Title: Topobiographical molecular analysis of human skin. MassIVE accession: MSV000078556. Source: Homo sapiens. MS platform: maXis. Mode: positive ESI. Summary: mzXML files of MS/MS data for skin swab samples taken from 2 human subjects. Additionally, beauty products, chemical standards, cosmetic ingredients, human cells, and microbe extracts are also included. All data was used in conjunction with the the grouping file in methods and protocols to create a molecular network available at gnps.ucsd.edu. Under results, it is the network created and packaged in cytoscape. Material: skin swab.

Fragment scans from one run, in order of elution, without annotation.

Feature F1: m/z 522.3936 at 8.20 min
DOMINANT (40-100%):
173.153,510.893,511.396,519.909
INTERMEDIATE (10-40%):
115.113,214.155,231.193,298.739,301.224,513.369,513.870,514.365,519.404,520.407

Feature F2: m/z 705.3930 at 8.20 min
DOMINANT (40-100%):
585.431
INTERMEDIATE (10-40%):
117.071,135.044,142.937,239.087,265.098,269.725,338.103,361.264,409.322,494.371,586.437,601.427,605.450

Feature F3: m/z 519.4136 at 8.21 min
DOMINANT (40-100%):
510.890,511.393
INTERMEDIATE (10-40%):
115.111,173.153,231.196,289.236,301.217,511.897,513.368,514.370
MINOR (0-10%):
117.091,214.155,233.173,513.871

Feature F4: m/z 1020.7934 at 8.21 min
DOMINANT (40-100%):
173.153,231.197
INTERMEDIATE (10-40%):
115.078,115.111,169.075,175.137,232.200,289.239,292.219,423.326,465.352,482.377,1003.741,1004.747

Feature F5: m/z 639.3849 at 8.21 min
DOMINANT (40-100%):
559.416
INTERMEDIATE (10-40%):
560.421,637.466
MINOR (0-10%):
163.118,177.114,188.097,235.157,333.194,360.258,427.289,506.280,555.440,561.431,631.433

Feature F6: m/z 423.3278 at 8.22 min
DOMINANT (40-100%):
423.323
INTERMEDIATE (10-40%):
337.106,343.197,359.210,377.215,397.226
MINOR (0-10%):
137.136,173.113,201.165,212.032,223.119,237.117,283.255,421.309

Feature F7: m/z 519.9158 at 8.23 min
DOMINANT (40-100%):
510.892,511.393,513.370
INTERMEDIATE (10-40%):
115.112,117.090,173.153,231.194,233.174,269.718,272.197,298.739,327.757,511.894,513.869

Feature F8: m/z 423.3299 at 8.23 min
DOMINANT (40-100%):
107.090,149.126,155.111,181.024,185.007,195.119,219.216,311.828,354.201,360.088,385.278,403.306,421.311,421.357

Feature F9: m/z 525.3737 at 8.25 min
DOMINANT (40-100%):
513.871,514.375,521.881,522.384,522.886
INTERMEDIATE (10-40%):
115.111,173.153,214.154,243.176,272.197,272.698,513.369,523.387
MINOR (0-10%):
301.221

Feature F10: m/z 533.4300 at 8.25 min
DOMINANT (40-100%):
173.153,521.862,530.339,530.862,531.340,531.834
INTERMEDIATE (10-40%):
235.180,251.214,365.148,521.358,522.357,525.408,529.872,530.375

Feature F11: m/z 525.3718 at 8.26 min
DOMINANT (40-100%):
521.882,522.385,522.885
INTERMEDIATE (10-40%):
173.153,214.154,243.175,513.370,513.870,514.373,523.387
MINOR (0-10%):
115.111,185.134,231.195,272.197

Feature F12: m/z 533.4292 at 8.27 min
DOMINANT (40-100%):
174.158,521.869,524.907,529.865,530.345,530.836,530.870,531.342,531.837
INTERMEDIATE (10-40%):
173.152,249.040,449.330,522.348,525.400

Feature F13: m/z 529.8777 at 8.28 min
DOMINANT (40-100%):
173.152,280.181,521.354,521.861,522.360
INTERMEDIATE (10-40%):
115.110,117.090,189.009,191.020,305.091,307.102,341.308,522.865,526.369

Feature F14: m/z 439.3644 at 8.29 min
DOMINANT (40-100%):
95.085,105.032,117.094,119.092,121.101,133.096,135.115,137.131,153.006,190.900,243.010,273.184,379.752,420.401

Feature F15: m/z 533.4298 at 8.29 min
DOMINANT (40-100%):
521.859,522.356,524.906,530.342,530.854,531.337,531.836,533.422
INTERMEDIATE (10-40%):
117.092,248.050,521.355,522.856,525.406,525.929

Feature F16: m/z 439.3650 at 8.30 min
DOMINANT (40-100%):
107.966,117.068,119.086,148.118,155.171,179.066,187.144,192.943,215.173,231.209,265.154,287.885,301.129,419.356

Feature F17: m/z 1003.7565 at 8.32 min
DOMINANT (40-100%):
173.154,231.196
INTERMEDIATE (10-40%):
115.111,117.091,174.157,175.133,233.175,289.236,347.278,1003.751
MINOR (0-10%):
232.196,291.217,405.321,407.298

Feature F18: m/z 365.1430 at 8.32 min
DOMINANT (40-100%):
133.087,217.157,239.240,240.173,243.100,363.252

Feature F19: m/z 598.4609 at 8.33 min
DOMINANT (40-100%):
596.513,598.457
INTERMEDIATE (10-40%):
157.125,579.486,589.939,590.435,592.419
MINOR (0-10%):
97.066,101.095,115.076,116.117,206.135,275.123,593.898

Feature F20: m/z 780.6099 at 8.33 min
DOMINANT (40-100%):
115.112,116.115,117.091,173.152,175.126,289.244,520.697,524.838,774.554
INTERMEDIATE (10-40%):
203.166,225.113,333.226,562.389,745.544

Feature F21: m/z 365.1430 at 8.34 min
DOMINANT (40-100%):
243.100,351.817
INTERMEDIATE (10-40%):
106.927,185.204,207.909,254.039

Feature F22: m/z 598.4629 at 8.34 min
DOMINANT (40-100%):
117.091,157.118,235.161,261.706,589.939,590.440,592.420,596.508
INTERMEDIATE (10-40%):
99.082,115.075,118.092,290.721,480.348,579.473

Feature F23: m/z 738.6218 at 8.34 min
DOMINANT (40-100%):
145.122,173.152,175.131,231.195,289.235
INTERMEDIATE (10-40%):
115.112,117.090,217.179,232.189,233.173,269.719,290.241,298.741,722.597

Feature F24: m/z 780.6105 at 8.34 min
DOMINANT (40-100%):
115.113,157.121,173.152,175.136,216.785,231.194,337.108,414.838,772.075
INTERMEDIATE (10-40%):
186.133,186.204,347.286,364.982,778.600

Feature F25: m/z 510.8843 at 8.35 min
DOMINANT (40-100%):
115.112,117.091,173.153,231.194,233.171,243.177,269.718,272.198,298.740,510.889
INTERMEDIATE (10-40%):
270.221,291.212,327.759,507.861

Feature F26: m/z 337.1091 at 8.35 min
DOMINANT (40-100%):
337.105
MINOR (0-10%):
321.211

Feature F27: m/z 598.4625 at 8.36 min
DOMINANT (40-100%):
589.937,590.438,596.507
INTERMEDIATE (10-40%):
157.120,175.132,215.163,233.176,264.180,319.745,579.477,590.942,591.441,592.409,593.404

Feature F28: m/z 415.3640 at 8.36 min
DOMINANT (40-100%):
95.086,95.950,105.069,107.966,119.090,129.991,161.134,161.967,183.116,184.891,237.834,243.205,332.106,413.258

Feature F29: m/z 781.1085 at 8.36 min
DOMINANT (40-100%):
115.113,117.090,173.154,231.194
INTERMEDIATE (10-40%):
136.964,137.108,210.996,279.220,337.109,423.349,427.310,495.464,772.069,779.477

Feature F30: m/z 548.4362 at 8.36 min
DOMINANT (40-100%):
539.910,540.410
INTERMEDIATE (10-40%):
115.112,231.196,251.192,255.158,299.244,371.232,510.885,535.440,540.911,542.392,542.898,543.391
